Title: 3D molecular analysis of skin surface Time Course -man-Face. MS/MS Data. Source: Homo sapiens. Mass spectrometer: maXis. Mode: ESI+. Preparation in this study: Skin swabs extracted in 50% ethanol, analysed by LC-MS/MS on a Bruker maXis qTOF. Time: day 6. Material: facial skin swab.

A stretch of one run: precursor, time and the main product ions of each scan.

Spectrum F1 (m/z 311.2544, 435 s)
311.2550		999;
309.1245		220;
177.1615		156;
297.3517		105;
276.0900		99;
309.1968		99;
183.1398		94;
233.2195		91;
309.6916		91;
255.3147		72;
236.2811		35

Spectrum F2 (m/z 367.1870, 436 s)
365.2632		999;
367.1913		664;
142.9415		132;
255.1398		132;
299.1941		130;
325.1974		112;
157.1135		99;
298.1690		86;
305.2977		83;
365.1909		83;
271.8470		75;
305.2351		73;
365.1186		70;
281.9310		52;
362.9351		47

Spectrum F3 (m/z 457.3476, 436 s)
457.3494		999;
455.3177		525;
147.1125		174;
109.0602		161;
396.3232		161;
321.1294		148;
433.2614		148;
223.1425		132;
397.2007		132;
222.1239		129;
415.2178		129;
454.2818		129;
121.0958		122;
382.2654		119;
245.2209		103;
323.2049		100;
413.2241		97;
434.7085		93

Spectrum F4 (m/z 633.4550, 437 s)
633.4546		999;
436.2660		135;
631.3589		96;
498.3591		94;
285.1584		91;
244.1375		89;
307.2180		89;
312.1729		89;
420.7346		87;
569.1215		83;
497.3688		81;
562.3143		81;
303.2009		78;
421.4003		76;
430.9140		74;
226.9433		72;
363.1968		72;
576.7772		72

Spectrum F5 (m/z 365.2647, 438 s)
365.2669		999;
223.9429		130;
299.1978		100;
119.0849		98;
300.1932		91;
351.2836		87;
317.2323		82;
345.2000		71;
301.2528		70;
158.9650		64;
226.9520		64;
323.2228		64;
363.2596		62;
347.7896		61;
362.2605		61;
229.2246		59;
349.1978		55;
313.8207		54

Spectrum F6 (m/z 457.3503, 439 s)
457.3513		999;
362.2075		240;
273.1809		198;
351.1978		185;
454.2863		181;
409.3170		177;
434.2645		169;
295.2481		164;
313.2005		164;
440.2408		164;
455.2582		156;
397.3262		148;
306.8401		143;
251.8317		135;
392.3196		126;
455.3209		118;
455.3729		118;
412.2738		114

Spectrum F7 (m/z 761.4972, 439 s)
761.5013		999;
691.3738		306;
251.1057		285;
435.3519		280;
173.1447		275;
263.1204		265;
401.0163		250;
738.3695		250;
627.2698		245;
559.2836		219;
413.2605		209;
287.1414		204;
436.3574		204;
473.2297		204;
759.9741		204;
281.2363		189;
210.2383		178;
557.6281		178

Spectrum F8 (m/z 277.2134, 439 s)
277.2108		999;
149.0251		149;
275.1251		136;
190.8827		133;
236.1953		123;
91.0493		120;
197.1255		95

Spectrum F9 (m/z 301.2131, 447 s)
299.1927		999;
284.1443		157;
243.2303		120;
240.2355		112;
195.1716		109;
271.2239		109;
299.1530		106;
189.1626		93;
253.2170		85;
230.2171		82;
232.1660		80;
286.3191		64;
196.8434		61

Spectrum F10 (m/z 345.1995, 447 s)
345.1990		999;
299.2041		353;
163.0689		311;
343.2640		300;
334.2539		288;
279.1409		282;
343.2229		253;
287.2122		241;
273.8261		229;
284.9232		212;
292.2396		200;
251.1846		188;
309.1980		188;
302.1205		170;
237.2121		159;
273.1809		159;
343.3684		88;
167.0295		35

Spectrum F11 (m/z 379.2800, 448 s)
379.2804		999;
377.3162		105;
236.1251		74;
377.1153		71;
377.2763		69;
251.9454		64;
373.3640		64;
125.9823		58;
126.0650		57;
376.3118		54;
318.1476		49;
145.1007		46;
328.9408		44;
237.8593		42;
333.1341		41;
371.2480		41;
277.2092		38;
299.1705		36

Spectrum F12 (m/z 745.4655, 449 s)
743.4528		999;
677.4738		758;
678.4761		479;
743.9495		381;
184.8461		209;
627.3397		209;
693.4407		209;
679.4826		195;
469.2722		190;
699.5021		190;
441.2354		186;
541.8187		186;
543.9612		186;
467.3168		181;
708.4370		181;
389.1919		177;
604.0997		177;
682.3430		167

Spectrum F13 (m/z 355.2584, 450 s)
355.2610		999;
287.1966		329;
247.2437		172;
265.2468		166;
313.2814		139;
288.2007		127;
353.2488		120;
312.2398		118;
353.2777		118;
351.7727		111;
335.1826		109;
331.2993		105;
333.3014		102;
155.1216		100;
233.9801		94;
339.2993		90;
353.1905		90;
310.3156		89

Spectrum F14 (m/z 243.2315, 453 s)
243.2300		999;
204.1336		351;
112.0801		337;
188.1702		265;
241.0685		238;
135.1205		225

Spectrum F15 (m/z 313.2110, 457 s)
313.2112		999;
106.0651		119;
182.1097		114;
277.1393		102;
111.1192		93;
311.2311		85;
202.9779		83;
253.0903		83;
311.2577		76;
270.2447		68;
294.7867		61;
214.0444		55;
202.9438		47;
258.7673		42

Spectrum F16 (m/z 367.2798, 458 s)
367.2807		999;
261.8179		186;
365.1385		173;
151.1783		160;
143.0034		147;
301.2150		144;
244.0692		142;
311.1575		126;
302.2072		123;
299.1977		113;
301.0699		100;
351.2428		100;
249.1418		97;
267.1390		97;
312.2011		92;
365.2861		92;
225.1898		89;
169.0471		87

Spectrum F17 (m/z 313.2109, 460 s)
313.2107		999;
311.2557		154;
176.8068		94;
93.0429		90;
209.8489		87;
214.1988		87;
125.1314		85;
157.1160		80;
297.2831		78;
182.0050		76;
123.1170		74;
234.2305		74;
192.1885		72;
214.9160		72;
229.1976		72;
165.1290		71;
235.2390		67;
151.1098		63

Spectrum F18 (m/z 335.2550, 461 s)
335.2537		999;
333.2011		224;
333.1634		196;
333.2439		187;
241.1181		178;
221.0871		173;
221.1078		169;
292.2503		160;
267.1423		150;
325.1976		141;
153.1277		137;
282.3090		132;
331.3023		100;
274.1491		96

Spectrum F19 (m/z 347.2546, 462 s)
347.2557		999;
301.2137		147;
345.2595		80;
327.2430		75;
307.2694		74;
328.2952		74;
268.1028		70;
327.2899		68;
233.0222		67;
249.1827		67;
251.7340		63;
241.0254		58;
236.8262		53;
331.1611		48;
325.2084		45;
200.0003		40;
345.7441		30;
345.6923		23

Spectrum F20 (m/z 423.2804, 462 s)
423.2851		999;
313.2127		739;
78.9393		163;
195.0661		147;
214.0009		138;
398.6805		138;
309.1842		135;
288.9082		131;
339.2688		122;
318.3679		118;
420.2859		115;
406.3466		112;
314.2160		109;
238.8243		102;
245.2242		99;
421.2657		90;
421.2372		83;
420.3268		80

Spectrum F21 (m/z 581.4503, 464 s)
313.2113		999;
513.3411		372;
579.4068		361;
157.0761		333;
558.0231		316;
578.0016		311;
215.1349		300;
327.2969		278;
546.3684		266;
325.2058		261;
442.8674		261;
149.1297		250;
239.1934		244;
281.3099		244;
457.3629		244;
375.9374		228;
512.1333		228;
579.5051		228

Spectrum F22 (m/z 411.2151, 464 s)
411.2169		999;
250.1741		799;
301.2150		556;
244.9997		539;
277.1361		426;
349.2351		408;
409.4648		408;
379.7714		374;
393.3138		374;
365.0578		365;
281.9111		330;
225.1121		321;
408.9911		321;
264.2387		313;
314.2017		313;
330.1548		313;
409.2667		313;
108.0441		304

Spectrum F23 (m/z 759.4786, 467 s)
691.4957		999;
692.5038		635;
693.4988		325;
227.1320		242;
451.3171		242;
569.8430		238;
505.3363		218;
694.4205		213;
227.1860		209;
558.3423		209;
731.9420		204;
346.2211		194;
756.4988		194;
434.3472		184;
702.5314		184;
219.0613		175;
355.1023		175;
384.2444		175

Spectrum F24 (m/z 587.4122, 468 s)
587.4108		999;
584.3758		319;
291.2027		290;
584.3199		232;
301.2091		228;
229.1613		211;
421.4982		195;
585.3831		195;
519.3013		191;
584.8666		191;
213.1144		170;
305.2037		170;
473.1516		162;
517.0995		162;
562.6398		162;
563.3420		162;
376.3075		158;
329.2151		153

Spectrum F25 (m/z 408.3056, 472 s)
250.1751		999;
266.1724		469;
221.1805		461;
362.2946		384;
151.1039		311;
236.1596		299;
164.1051		202;
136.0823		198;
150.0864		198;
194.1136		198;
339.2246		198;
361.3331		182;
406.2890		182;
107.0863		178;
283.2761		178;
406.3242		174;
206.1545		170;
251.1812		170

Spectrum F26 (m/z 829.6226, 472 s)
829.6226		999;
173.1563		552;
289.2342		473;
347.2778		416;
231.1940		370;
307.2622		302;
116.1151		281;
174.1544		265;
247.1821		250;
290.2356		250;
596.2349		250;
796.4494		229;
232.1971		224;
159.1332		213;
647.4229		213;
760.8523		213;
763.5942		213;
368.2628		208

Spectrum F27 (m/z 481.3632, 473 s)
481.3648		999;
314.1734		395;
161.1380		368;
255.2321		361;
425.2126		333;
149.1272		305;
441.2980		305;
251.1990		291;
478.2785		291;
226.9613		278;
429.8051		270;
208.0996		250;
417.2066		250;
139.1103		236;
378.2950		236;
411.3006		236;
417.2961		236;
460.6504		236

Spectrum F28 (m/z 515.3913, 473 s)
515.3922		999;
513.3492		105;
455.3095		53;
423.8882		28;
456.3165		28;
298.7090		27;
296.9607		27;
416.2845		26;
466.4354		25;
510.9405		24;
436.4200		23;
512.9039		23;
397.2590		22;
449.7884		22;
354.2482		21;
452.1341		21;
199.8371		21;
239.9574		21

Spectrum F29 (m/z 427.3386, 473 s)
427.3386		999;
425.2896		109;
158.9684		40;
288.8607		40;
379.2519		39;
122.9051		37;
294.1516		37;
320.3881		34;
357.2362		33;
387.2431		33;
115.0708		33;
393.2744		33;
226.9579		32;
350.4152		32;
331.9438		31;
225.1928		27;
231.1241		27;
296.2820		26

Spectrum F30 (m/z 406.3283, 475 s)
406.3286		999;
360.3234		530;
123.1237		161;
221.1819		137;
183.1158		118;
222.1508		118;
361.4015		116;
361.1556		114;
364.1916		109;
361.3221		85;
195.1245		80;
242.1051		80;
248.1627		78;
250.1859		78;
402.8882		78;
270.9849		76;
341.1595		73;
339.2799		69

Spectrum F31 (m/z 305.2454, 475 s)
305.2436		999;
259.2640		335;
266.2356		335;
258.2076		302;
145.0745		268;
265.1877		194

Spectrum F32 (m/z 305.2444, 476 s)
305.2481		999;
243.2304		328;
289.0672		320;
121.0981		312;
238.1020		258;
261.0295		242;
303.1525		234;
181.1201		219;
303.1109		211;
257.2138		94;
142.0791		47

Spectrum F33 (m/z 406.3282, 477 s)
406.3303		999;
360.3201		179;
200.8315		161;
97.1045		129;
347.1518		129;
195.1332		124;
339.2170		114;
301.8544		109;
337.1641		99;
340.2299		99;
403.3405		99;
404.2914		99;
282.0850		92;
182.9757		89;
361.3068		87;
121.0346		82;
331.1068		82;
403.2996		79

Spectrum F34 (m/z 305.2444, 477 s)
305.2460		999;
233.8795		135;
303.1177		109;
123.0839		106;
158.0679		106;
289.2633		101;
295.7682		101;
205.1785		93;
303.1628		93;
206.8211		88;
303.2632		83;
299.8865		78;
249.1291		65;
296.7617		65;
221.1373		49

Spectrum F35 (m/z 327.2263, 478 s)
327.2284		999;
266.2568		142;
248.2405		97;
283.2716		96;
136.1247		89;
123.1214		86;
169.9903		85;
264.2484		77;
285.2593		76;
168.1503		73;
195.1660		72;
153.1202		70;
265.7257		69;
325.2261		65;
314.8970		63;
268.2676		62;
313.0913		62;
189.9573		60

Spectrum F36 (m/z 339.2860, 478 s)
339.2855		999;
328.3743		127;
96.8731		122;
337.1038		117;
161.8715		101;
318.1724		91;
322.3396		84;
185.0274		74;
320.2882		69;
251.1279		67;
223.1039		65;
268.2461		24;
337.1822		24

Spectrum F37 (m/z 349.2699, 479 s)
349.2713		999;
347.2630		222;
207.0903		84;
246.8194		67;
333.9812		50;
347.1874		49;
306.2340		47;
188.1239		44;
214.1261		41;
216.9194		41;
326.6816		40;
309.2086		39;
331.7299		36;
346.6995		35;
305.8476		34;
344.6606		23

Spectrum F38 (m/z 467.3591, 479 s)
407.3279		999;
465.3168		637;
467.3562		362;
408.3377		333;
184.8867		169;
199.0108		149;
426.1860		123;
154.9160		117;
227.2103		117;
381.3323		117;
253.0176		111;
372.1960		108;
393.1758		108;
419.3031		108;
271.1421		102;
378.1674		102;
174.0889		96;
329.2334		96

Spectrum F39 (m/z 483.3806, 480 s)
481.3636		999;
483.3785		656;
373.2228		83;
401.6624		68;
436.2911		68;
480.3789		61;
317.1721		59;
269.2707		56;
362.0902		51;
442.3356		48;
203.0602		47;
231.8811		47;
271.1715		47;
381.3438		47;
416.4266		46;
435.3894		46;
452.2991		46;
141.9628		44

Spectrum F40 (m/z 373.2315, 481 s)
373.2339		999;
301.2063		156;
300.0934		114;
371.2826		108;
228.8452		97;
316.2264		97;
330.2453		92;
371.1796		90;
327.2253		83;
227.8647		81;
312.3066		77;
371.1647		77;
371.3976		75;
313.2781		68;
315.2221		68;
303.2287		66;
329.2622		64;
141.1601		50

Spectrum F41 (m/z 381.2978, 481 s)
381.2991		999;
116.9831		100;
299.8279		94;
315.2281		84;
359.8856		78;
119.0849		76;
229.1584		76;
338.3345		74;
366.2262		74;
378.3415		72;
101.8686		68;
203.1736		68;
154.9729		66;
278.8683		66;
203.9574		62;
376.8371		62;
379.2131		58;
249.9277		56

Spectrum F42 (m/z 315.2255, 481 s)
315.2258		999;
193.9141		232;
240.2103		232;
313.2288		195;
255.1113		190;
270.8635		186;
299.2045		181;
174.1046		172;
272.8423		163;
312.3664		163;
138.1331		158;
271.2602		149;
110.1061		139;
272.2644		135;
170.9857		88

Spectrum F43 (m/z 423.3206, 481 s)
423.3210		999;
389.1252		295;
287.1550		272;
298.8018		186;
315.2186		186;
340.1894		150;
421.3077		145;
154.9952		141;
299.9727		127;
122.9757		123;
332.2194		123;
203.8266		91;
421.2247		64;
421.7150		64

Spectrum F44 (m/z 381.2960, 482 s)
381.2984		999;
315.2240		178;
279.1242		83;
264.9282		74;
160.9435		60;
251.2414		58;
279.2672		57;
379.2877		56;
156.9788		54;
305.3463		54;
75.8766		53;
316.2187		52;
155.0199		51;
223.1247		49;
347.3333		48;
243.9478		47;
296.3127		47;
183.1722		45

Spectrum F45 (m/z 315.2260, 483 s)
315.2277		999;
272.2638		127;
185.8893		110;
271.2631		96;
313.1581		96;
277.2155		94;
313.3307		91;
184.1134		86;
293.8476		82;
276.1296		77;
166.9857		26;
174.9432		19;
310.9221		19

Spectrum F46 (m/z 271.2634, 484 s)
117.0929		999;
234.2418		931;
116.1021		863;
233.2189		762;
195.1757		711;
239.1102		711;
111.1150		677;
215.2020		626;
223.1989		592;
227.1891		576;
236.2015		254

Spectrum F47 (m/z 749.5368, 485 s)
749.5375		999;
226.9433		191;
747.4941		166;
132.9866		130;
267.1909		128;
433.6924		125;
725.1147		113;
747.5703		113;
701.1716		104;
193.1249		101;
237.9207		101;
727.4211		101;
746.5212		101;
163.0028		99;
463.1998		94;
746.5966		94;
230.8064		89;
430.8951		89

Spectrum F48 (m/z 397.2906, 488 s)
397.2965		999;
395.2191		529;
295.0702		245;
359.7985		240;
395.2539		211;
349.3352		196;
354.2478		186;
354.8137		152;
338.2793		142;
316.1483		137;
353.2446		132;
395.2816		132;
394.3246		122;
214.2511		118;
128.8647		59

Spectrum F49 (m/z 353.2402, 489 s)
353.2413		999;
177.9519		383;
316.2194		337;
315.2295		298;
350.2810		260;
236.8628		240;
295.2805		240;
301.2115		234;
351.3173		227;
332.3105		221;
351.2129		214;
331.3017		195;
314.2793		175;
351.2539		169;
167.1814		149;
330.2742		123;
337.3467		117;
226.9523		78

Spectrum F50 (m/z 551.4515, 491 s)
327.1998		999;
316.2088		707;
548.8557		707;
143.8878		695;
177.1113		658;
518.3181		585;
269.2119		512;
485.3779		512;
549.3640		512;
548.4501		500;
517.3217		487;
225.2615		451;
302.1934		451;
464.3916		439;
486.3211		426;
539.8564		414;
471.8498		402;
548.3428		390

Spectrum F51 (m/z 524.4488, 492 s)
507.4230		999;
524.4455		695;
199.1258		646;
442.3564		646;
441.3625		621;
506.4290		609;
495.3158		573;
482.1077		560;
522.3356		560;
456.8314		536;
202.1705		524;
482.3743		512;
445.2033		500;
313.3097		487;
457.8481		487;
507.5942		487;
252.2077		463;
302.2174		463

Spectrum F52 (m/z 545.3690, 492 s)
545.3713		999;
543.2908		275;
543.3737		275;
529.3091		205;
543.3862		182;
270.9846		165;
463.4078		165;
477.2154		162;
226.7994		155;
142.9439		152;
543.4294		152;
247.1226		139;
295.9325		116;
464.3999		116;
521.0446		116;
411.2037		112;
541.4944		112;
395.3095		109

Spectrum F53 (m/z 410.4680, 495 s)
410.4741		999;
341.2427		482;
273.1807		351;
139.0327		204;
181.1386		201;
241.2198		181;
277.1624		166;
342.2353		147;
369.9297		147;
408.3228		147;
228.2777		143;
319.3057		135;
371.1557		135;
228.2647		127;
285.2557		123;
250.1635		120;
345.1665		120;
242.2843		116

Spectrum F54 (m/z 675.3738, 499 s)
675.3701		999;
555.4164		182;
633.3908		182;
373.9756		177;
641.4255		168;
596.4924		151;
495.8562		148;
632.9050		139;
142.9343		136;
595.4283		133;
287.1447		130;
528.4257		130;
596.3660		130;
226.9526		125;
654.4555		122;
671.9587		122;
281.1328		119;
371.2325		116

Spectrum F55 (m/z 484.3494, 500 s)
482.3621		999;
481.3671		749;
173.1575		385;
185.1413		350;
231.1892		345;
175.1304		320;
311.2208		305;
214.1554		280;
115.1072		265;
215.1438		265;
445.3392		265;
313.2042		260;
243.1777		255;
480.9594		255;
319.2457		250;
481.7854		250;
480.7063		240;
331.1575		225

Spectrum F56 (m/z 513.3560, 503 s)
513.3511		999;
297.2137		259;
397.2670		229;
311.2429		203;
339.2340		153;
465.9664		145;
341.2324		140;
398.2787		137;
510.4767		137;
465.2921		135;
492.9529		132;
123.0396		127;
125.0168		125;
354.2500		125;
508.9893		122;
231.1964		119;
488.3152		119;
207.0986		117

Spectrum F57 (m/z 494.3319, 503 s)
494.3309		999;
173.1550		244;
355.2674		194;
456.5541		174;
482.7631		149;
226.9588		123;
336.2726		123;
471.2658		118;
271.1450		112;
361.3290		112;
445.2828		112;
231.1904		109;
279.1573		109;
492.4007		109;
211.2031		107;
429.3139		107;
263.7307		104;
301.1548		104

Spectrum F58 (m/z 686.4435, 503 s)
686.4454		999;
566.0106		261;
683.9401		252;
684.4548		247;
653.5797		243;
683.9208		224;
353.2895		219;
226.9526		210;
329.2469		201;
465.2364		201;
660.4259		201;
302.1999		196;
588.0014		191;
495.3331		177;
646.4605		177;
255.0825		173;
460.1974		173;
670.4528		173

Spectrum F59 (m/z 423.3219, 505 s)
423.3234		999;
421.3019		161;
363.9294		70;
404.2193		68;
229.8972		65;
268.9442		65;
421.2043		62;
419.3071		60;
342.2041		59;
161.8133		56;
421.1145		56;
387.3292		54;
151.0071		53;
313.0492		53;
377.2154		53;
382.2266		53;
325.2944		51;
420.9756		51

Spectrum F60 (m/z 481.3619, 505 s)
481.3645		999;
402.8839		157;
479.8120		141;
479.4894		139;
478.3613		136;
173.0819		133;
329.2413		128;
128.1563		117;
478.4397		117;
479.3423		115;
281.2164		107;
111.0773		104;
437.3976		104;
444.7668		104;
469.4232		104;
226.9553		101;
475.1846		96;
240.1609		85

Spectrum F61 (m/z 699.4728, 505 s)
699.4797		999;
664.4311		190;
696.6942		152;
498.8950		144;
160.8501		127;
269.1988		127;
634.8797		118;
172.1301		116;
223.0267		114;
158.9650		108;
648.2031		101;
184.9030		97;
226.9463		97;
664.9434		97;
696.6492		95;
371.1676		93;
445.2538		93;
255.2480		91

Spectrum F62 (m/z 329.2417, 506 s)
329.2420		999;
269.2674		177;
327.2106		173;
252.9448		162;
184.2054		159;
286.2771		151;
268.2619		136;
285.2964		129;
263.1238		125;
287.2765		118;
152.1441		100;
326.0020		59;
209.2382		22

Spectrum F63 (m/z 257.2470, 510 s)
229.2146		999;
257.2434		938;
230.2152		815;
106.0775		377;
117.1016		377;
248.2357		369;
169.1636		346;
159.1332		330;
231.2209		323;
247.2328		307;
241.1551		300;
129.1270		269;
122.0417		246;
229.1555		230;
255.1559		184;
82.8758		108;
109.1018		85;
166.0972		46

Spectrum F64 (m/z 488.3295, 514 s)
488.3315		999;
226.9495		64;
298.1485		43;
351.2054		42;
405.3284		40;
216.9369		38;
351.6867		38;
485.4041		36;
352.8896		36;
475.3798		36;
485.5795		36;
477.8434		35;
477.3258		33;
75.9131		31;
230.1930		31;
294.9337		30;
417.2921		30;
200.9499		29

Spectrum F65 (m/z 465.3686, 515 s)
465.3715		999;
463.3474		271;
299.1976		168;
421.0817		150;
437.1936		150;
235.1292		143;
395.1157		143;
133.0899		128;
399.1216		128;
462.6860		118;
354.2818		100;
403.1835		100;
424.3348		100;
396.2797		96;
452.0833		96;
454.8932		54

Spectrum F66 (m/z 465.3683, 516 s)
465.3738		999;
463.3589		407;
329.1862		217;
200.1016		208;
226.9583		199;
185.1520		194;
313.2640		176;
455.8234		172;
355.2227		167;
264.8732		163;
322.1611		158;
407.9251		158;
293.2817		131;
302.1656		90;
463.2985		32

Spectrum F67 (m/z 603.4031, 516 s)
603.4099		999;
263.1291		313;
601.4645		305;
486.8786		207;
159.1282		203;
226.9520		203;
430.9117		203;
265.1227		199;
421.8745		199;
466.3794		195;
601.7052		190;
337.3468		182;
494.1649		178;
581.3704		178;
213.1573		169;
362.9261		169;
581.6631		169;
210.9865		165

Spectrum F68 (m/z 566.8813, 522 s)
362.9275		999;
294.9388		856;
226.9502		748;
430.9082		571;
564.4023		279;
564.4827		279;
272.8882		258;
337.8001		258;
565.2726		258;
565.3057		258;
234.2388		251;
352.0227		251;
295.2550		245;
295.9496		245;
549.4850		245;
564.5157		245;
532.4045		231;
497.3777		224

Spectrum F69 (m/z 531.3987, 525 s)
463.3388		999;
529.3789		525;
466.3538		392;
512.6651		392;
291.2308		385;
531.3970		370;
528.6503		333;
117.0909		326;
264.1223		318;
309.2156		311;
150.0743		303;
253.2812		303;
226.9612		296;
509.3537		296;
233.1649		281;
362.9278		274;
511.4086		274;
176.1379		266

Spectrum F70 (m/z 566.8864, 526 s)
430.9198		999;
362.9288		965;
226.9514		779;
431.9090		641;
543.3112		294;
564.4162		255;
547.0056		235;
400.7731		230;
329.2476		206;
563.3718		206;
565.0121		201;
151.1268		196;
364.9435		196;
294.9363		186;
227.0571		176;
564.3359		176;
420.8977		171;
489.6929		171

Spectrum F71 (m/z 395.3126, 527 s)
395.3115		999;
371.9077		205;
327.2303		196;
204.0027		187;
393.2992		178;
132.9866		173;
329.2331		173;
162.8300		169;
323.2657		164;
259.1612		137;
393.2228		132;
325.8401		87;
392.3274		68

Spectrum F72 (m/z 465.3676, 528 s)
465.3677		999;
423.3353		120;
128.9530		104;
156.1148		101;
276.1365		97;
427.2839		95;
294.9339		92;
463.3483		92;
226.9554		90;
430.9078		90;
441.5116		90;
301.2151		86;
131.1045		77;
158.9651		77;
382.0673		77;
423.3026		77;
360.2219		74;
463.2559		74

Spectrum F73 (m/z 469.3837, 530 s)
469.3866		999;
466.3715		106;
444.8973		83;
268.3148		81;
285.9929		74;
133.0993		67;
362.4201		63;
411.2647		60;
289.1079		59;
398.7244		59;
464.7909		59;
313.6765		54;
247.1730		51;
321.1226		49;
418.8022		47;
220.7588		44;
341.3103		44;
467.3721		44

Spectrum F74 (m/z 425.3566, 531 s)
425.3582		999;
423.2288		44;
135.1229		43;
353.2825		42;
185.0681		41;
407.3668		41;
417.7315		37;
422.3367		37;
224.1398		35;
423.2984		35;
326.8255		32;
323.2517		31;
393.1166		31;
423.3517		31;
422.2386		27;
360.3352		26;
393.0732		25;
410.4496		25
